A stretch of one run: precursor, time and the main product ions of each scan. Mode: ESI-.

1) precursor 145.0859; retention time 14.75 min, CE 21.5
145.0863, 11%
116.9269, 5%
116.9195, 10%
115.9194, 100%
101.9326, 5%
101.0594, 20%
100.9321, 38%
99.9242, 6%
99.0801, 9%
83.0487, 20%

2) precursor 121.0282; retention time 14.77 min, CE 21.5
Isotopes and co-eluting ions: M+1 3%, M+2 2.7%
121.0282, 100%
117.0241, 2%
107.1284, 2%
94.0278, 3%
82.8911, 2%

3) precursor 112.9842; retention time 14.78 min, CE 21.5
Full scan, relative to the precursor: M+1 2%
112.9842, 10%
68.9942, 100%

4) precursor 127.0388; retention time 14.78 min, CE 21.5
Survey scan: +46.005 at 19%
127.0391, 5%
83.0488, 12%
69.0340, 100%

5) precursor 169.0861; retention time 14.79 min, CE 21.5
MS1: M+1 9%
169.0861, 42%
125.0959, 100%
125.0597, 5%
71.0486, 10%

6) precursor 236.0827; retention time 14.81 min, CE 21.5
236.0843, 16%
190.9280, 15%
178.0396, 100%
176.0244, 86%
174.0087, 22%
157.8427, 10%
135.9934, 10%
107.9256, 10%
103.9187, 28%
91.9299, 24%

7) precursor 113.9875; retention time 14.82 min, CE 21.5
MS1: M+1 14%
113.9876, 14%
97.9298, 12%
69.9976, 87%
68.9942, 100%

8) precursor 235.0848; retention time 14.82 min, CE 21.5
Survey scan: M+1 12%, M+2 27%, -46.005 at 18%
173.0109, 37%
146.9591, 29%
145.0156, 100%
128.9844, 31%
102.9325, 27%
96.1303, 18%
90.9319, 59%
74.9369, 18%
53.0198, 18%

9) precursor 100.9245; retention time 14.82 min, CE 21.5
100.9246, 100%
69.0542, 90%

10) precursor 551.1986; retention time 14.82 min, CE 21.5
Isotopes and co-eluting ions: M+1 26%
143.6055, 4%
117.4711, 4%
112.9842, 100%
71.2023, 9%
71.1985, 14%
68.9942, 5%

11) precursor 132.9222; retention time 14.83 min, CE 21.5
132.9222, 18%
115.9194, 100%
100.9322, 5%

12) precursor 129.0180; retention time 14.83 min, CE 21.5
129.0178, 92%
85.0280, 100%
84.9835, 64%

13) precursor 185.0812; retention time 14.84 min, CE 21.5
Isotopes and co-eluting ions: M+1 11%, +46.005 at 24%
185.0807, 72%
156.8941, 55%
141.0909, 100%
140.8986, 28%
125.0959, 27%
123.0799, 16%
78.9794, 8%
70.0256, 8%

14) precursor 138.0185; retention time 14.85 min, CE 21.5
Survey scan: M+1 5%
138.0185, 100%
128.0116, 4%
108.0202, 15%
104.9853, 4%
94.0366, 3%
52.0370, 3%

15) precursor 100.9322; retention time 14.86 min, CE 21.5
100.9322, 100%
100.9246, 38%
100.9031, 2%
99.9243, 31%

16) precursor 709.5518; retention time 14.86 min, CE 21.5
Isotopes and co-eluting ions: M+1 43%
709.5532, 52%
438.2636, 7%
288.2927, 100%
241.2171, 53%

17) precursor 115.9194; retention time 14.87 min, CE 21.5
115.9194, 100%
99.9244, 12%

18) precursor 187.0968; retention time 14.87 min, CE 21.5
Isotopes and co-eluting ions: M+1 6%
187.0969, 100%
159.8929, 6%
158.8921, 6%
143.8980, 4%
143.0706, 3%
142.8970, 3%
126.0986, 2%
125.0959, 47%

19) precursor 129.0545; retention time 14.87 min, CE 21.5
129.0543, 45%
114.8609, 27%
101.0232, 43%
99.9247, 45%
85.0281, 100%
84.9836, 41%
64.9601, 25%

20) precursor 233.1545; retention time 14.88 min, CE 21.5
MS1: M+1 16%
233.1542, 100%
188.9416, 3%
176.8540, 1%
159.0655, 1%
83.0486, 2%

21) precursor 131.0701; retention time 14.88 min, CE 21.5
131.0696, 66%
129.0651, 13%
113.9249, 91%
102.1131, 13%
99.9243, 34%
87.0436, 100%
85.0644, 43%
70.8918, 80%
66.0915, 12%

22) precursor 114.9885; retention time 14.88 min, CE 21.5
99.9244, 100%
97.9297, 17%
86.0307, 6%
68.9942, 84%
67.0526, 6%

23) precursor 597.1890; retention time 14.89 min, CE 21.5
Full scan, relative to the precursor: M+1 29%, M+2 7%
216.2533, 6%
158.9744, 100%
115.9193, 46%
112.9844, 13%
100.9321, 20%
69.1028, 6%
54.0333, 5%

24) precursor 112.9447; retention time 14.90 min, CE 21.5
68.9943, 100%

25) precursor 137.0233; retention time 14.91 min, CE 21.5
137.0237, 100%
127.2477, 12%
105.2203, 11%
93.3505, 13%
93.0333, 72%
70.8399, 49%
70.8358, 24%
57.4231, 11%

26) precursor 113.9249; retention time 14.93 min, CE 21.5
113.9249, 70%
97.9298, 9%
70.9302, 9%
69.9976, 95%
68.9943, 100%
59.0485, 5%

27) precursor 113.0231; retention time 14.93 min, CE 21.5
68.9943, 100%

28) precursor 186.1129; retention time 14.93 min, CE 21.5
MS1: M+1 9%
186.1128, 100%
169.0854, 6%
158.8915, 13%
142.8971, 9%
125.0959, 64%
70.8934, 15%

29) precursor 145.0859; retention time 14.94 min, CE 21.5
145.0861, 8%
116.9195, 10%
115.9194, 100%
101.0593, 10%
100.9322, 39%
99.9243, 5%
99.0801, 5%
83.0488, 8%

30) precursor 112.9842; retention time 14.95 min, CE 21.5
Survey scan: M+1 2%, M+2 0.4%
112.9843, 10%
68.9942, 100%

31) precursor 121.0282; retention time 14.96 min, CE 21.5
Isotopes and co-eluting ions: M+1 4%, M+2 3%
121.0281, 100%
95.9260, 2%
94.0285, 3%

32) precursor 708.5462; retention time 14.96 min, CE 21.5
708.5457, 45%
438.2610, 6%
288.2927, 27%
287.2863, 100%
241.2168, 42%

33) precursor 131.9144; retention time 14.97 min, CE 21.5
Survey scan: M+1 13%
115.9194, 100%
100.9319, 5%
99.9243, 7%

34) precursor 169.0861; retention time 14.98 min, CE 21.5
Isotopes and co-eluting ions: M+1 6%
169.0860, 42%
125.0959, 100%
125.0594, 7%
71.0486, 8%

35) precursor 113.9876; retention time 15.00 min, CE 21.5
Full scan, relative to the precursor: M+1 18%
113.9875, 14%
97.9299, 8%
69.9976, 91%
68.9943, 100%

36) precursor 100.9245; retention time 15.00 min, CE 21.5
100.9246, 100%
50.9593, 2%

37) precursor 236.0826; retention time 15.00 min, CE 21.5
236.0820, 25%
178.0401, 100%
176.0242, 84%
174.0092, 25%
112.9842, 10%
107.9245, 13%
103.9185, 19%
91.9300, 15%
60.0735, 8%

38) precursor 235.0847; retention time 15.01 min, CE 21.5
178.0392, 7%
146.9589, 14%
145.0156, 25%
102.9321, 9%
90.9320, 11%
69.0551, 100%
69.0509, 20%

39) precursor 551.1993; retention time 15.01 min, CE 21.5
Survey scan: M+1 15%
491.7067, 5%
375.4230, 4%
330.7804, 5%
112.9842, 100%
68.9942, 6%

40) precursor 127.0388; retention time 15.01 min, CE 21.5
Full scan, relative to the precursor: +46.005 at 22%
127.0387, 81%
83.0486, 100%
71.0879, 91%
51.9162, 33%

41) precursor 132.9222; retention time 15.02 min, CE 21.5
132.9222, 21%
116.9196, 4%
115.9194, 100%
100.9322, 6%

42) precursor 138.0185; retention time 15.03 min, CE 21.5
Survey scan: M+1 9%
138.0184, 100%
108.0203, 13%
70.0108, 20%
70.0066, 12%

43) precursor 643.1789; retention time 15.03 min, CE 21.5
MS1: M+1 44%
514.5802, 4%
261.9666, 4%
190.0704, 4%
158.9745, 100%
134.8997, 5%
126.0375, 5%
115.9193, 45%
100.9320, 18%

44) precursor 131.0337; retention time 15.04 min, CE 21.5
131.0335, 34%
113.9250, 100%
107.0020, 11%
99.9244, 41%
87.0438, 77%
85.0645, 35%
59.0123, 13%

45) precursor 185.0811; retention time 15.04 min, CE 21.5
185.0812, 54%
183.1935, 7%
156.8940, 100%
141.0911, 84%
140.8987, 64%
127.8877, 7%
125.0958, 19%
123.0799, 9%
118.0003, 6%
115.8850, 7%
110.1474, 6%

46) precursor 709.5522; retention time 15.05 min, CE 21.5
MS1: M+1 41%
709.5521, 45%
438.2629, 7%
288.2928, 100%
241.2171, 32%

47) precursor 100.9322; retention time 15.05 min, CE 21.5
100.9322, 100%
56.0521, 1%

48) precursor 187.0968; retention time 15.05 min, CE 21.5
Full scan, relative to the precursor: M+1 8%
187.0969, 100%
169.0851, 2%
159.8930, 15%
158.8918, 11%
143.8979, 11%
142.8970, 7%
141.1272, 2%
126.0994, 3%
125.0958, 49%
116.9268, 2%
99.9243, 2%
59.0124, 2%

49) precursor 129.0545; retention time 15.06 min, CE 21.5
129.0545, 74%
101.0229, 27%
99.9247, 69%
85.0280, 100%
50.0509, 28%

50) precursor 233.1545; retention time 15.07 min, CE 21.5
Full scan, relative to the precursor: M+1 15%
233.1541, 100%
222.7852, 1%
188.9411, 1%
144.9511, 1%
123.0942, 1%
103.0871, 1%
86.0443, 1%
83.0487, 2%
50.0247, 1%

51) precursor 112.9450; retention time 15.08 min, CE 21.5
68.9943, 100%

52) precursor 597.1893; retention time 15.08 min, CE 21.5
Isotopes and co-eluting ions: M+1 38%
583.9890, 4%
529.5976, 5%
416.2004, 5%
350.0476, 5%
158.9744, 100%
115.9195, 49%
112.9842, 16%
100.9323, 19%
70.8952, 14%
70.8908, 11%

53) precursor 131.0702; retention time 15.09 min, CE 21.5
131.0697, 52%
113.9249, 100%
99.9242, 26%
87.0438, 58%
87.0392, 9%
85.0644, 19%
71.0381, 18%
71.0339, 32%
54.0511, 8%
53.0528, 7%

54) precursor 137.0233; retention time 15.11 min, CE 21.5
137.0236, 100%
124.9638, 13%
93.0331, 89%
71.0177, 68%
58.0870, 12%

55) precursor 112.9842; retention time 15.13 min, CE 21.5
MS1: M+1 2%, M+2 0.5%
112.9842, 10%
68.9942, 100%

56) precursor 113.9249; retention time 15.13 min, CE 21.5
113.9249, 100%
97.9296, 15%
70.8924, 11%
69.9976, 84%
68.9942, 90%

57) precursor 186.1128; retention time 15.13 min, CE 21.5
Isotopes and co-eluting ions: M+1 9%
186.1127, 100%
158.8921, 22%
143.0698, 3%
142.8972, 15%
142.0937, 3%
141.9037, 5%
127.8886, 3%
125.0959, 61%
97.0369, 3%

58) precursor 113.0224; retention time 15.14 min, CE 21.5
68.9942, 100%

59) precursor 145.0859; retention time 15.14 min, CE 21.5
116.9196, 10%
115.9194, 100%
101.9322, 5%
101.0594, 5%
100.9322, 47%
99.9243, 5%
83.0488, 5%

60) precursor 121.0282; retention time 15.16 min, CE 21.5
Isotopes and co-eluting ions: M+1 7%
121.0282, 100%
114.1715, 2%
107.4634, 2%
95.8150, 2%
94.0282, 4%
90.3457, 2%
88.2717, 2%
70.8395, 5%
70.8351, 7%
68.2121, 2%
67.7915, 2%
53.1912, 2%

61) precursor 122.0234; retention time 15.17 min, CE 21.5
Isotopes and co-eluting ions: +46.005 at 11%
122.0236, 100%
94.0281, 36%
93.8736, 7%

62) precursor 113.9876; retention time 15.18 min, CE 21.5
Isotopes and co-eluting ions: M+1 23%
113.9876, 18%
97.9298, 13%
69.9976, 86%
68.9943, 100%

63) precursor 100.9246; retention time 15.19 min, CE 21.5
100.9246, 100%
83.9296, 2%

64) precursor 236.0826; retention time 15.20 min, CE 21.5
236.0828, 35%
205.1806, 12%
204.9394, 22%
203.9398, 13%
190.9274, 10%
178.0399, 100%
176.0241, 90%
174.0087, 42%
107.9250, 14%
103.9186, 30%
93.9678, 11%
91.9301, 28%
71.0879, 58%

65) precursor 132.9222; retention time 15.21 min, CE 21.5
132.9222, 19%
116.9196, 5%
115.9194, 100%
100.9322, 6%

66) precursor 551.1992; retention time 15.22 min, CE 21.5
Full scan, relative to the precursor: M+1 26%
112.9842, 100%
68.9941, 12%

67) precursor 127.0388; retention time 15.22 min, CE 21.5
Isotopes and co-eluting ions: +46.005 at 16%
127.0390, 39%
99.1208, 33%
83.0486, 100%

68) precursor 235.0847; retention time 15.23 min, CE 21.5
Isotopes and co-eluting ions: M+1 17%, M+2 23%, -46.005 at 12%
202.9390, 29%
170.1543, 14%
160.1937, 14%
146.9583, 48%
145.0156, 100%
104.0176, 13%
103.9189, 19%
102.9321, 23%
90.9322, 32%

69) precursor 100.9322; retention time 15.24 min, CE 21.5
100.9322, 100%
50.9173, 1%

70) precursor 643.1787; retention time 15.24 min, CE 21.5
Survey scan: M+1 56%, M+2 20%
158.9746, 100%
115.9193, 46%
100.9320, 17%

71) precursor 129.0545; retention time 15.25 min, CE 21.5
129.0546, 46%
101.0229, 42%
99.9239, 39%
85.0281, 100%

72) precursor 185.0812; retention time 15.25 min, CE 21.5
185.0809, 64%
156.8939, 93%
141.0909, 100%
140.8989, 63%
125.0957, 23%
119.9302, 7%
97.0644, 8%
56.0110, 6%

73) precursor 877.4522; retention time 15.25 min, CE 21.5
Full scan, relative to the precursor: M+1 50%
877.4445, 12%
785.4434, 77%
597.4783, 8%
579.2014, 50%
569.2159, 100%
555.1987, 10%
541.2206, 17%
535.2150, 19%
533.6503, 7%
525.2303, 31%
523.2085, 15%
479.4998, 7%
424.9687, 8%
279.2301, 8%
270.9658, 8%
231.2406, 7%
114.0079, 6%
81.9786, 6%

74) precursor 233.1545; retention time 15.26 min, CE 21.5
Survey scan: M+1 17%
233.1541, 100%
220.0091, 1%
188.9414, 2%
159.0656, 1%
100.9242, 1%
83.0486, 1%

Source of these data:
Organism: Solanum lycopersicum
Instrument: Thermo Q Exactive Plus Orbitrap
Material: roots
Treatment: hypoxia (48 h waterlogging)
Strain: Moneymaker
Method: C30 reversed phase, negative mode
Extract: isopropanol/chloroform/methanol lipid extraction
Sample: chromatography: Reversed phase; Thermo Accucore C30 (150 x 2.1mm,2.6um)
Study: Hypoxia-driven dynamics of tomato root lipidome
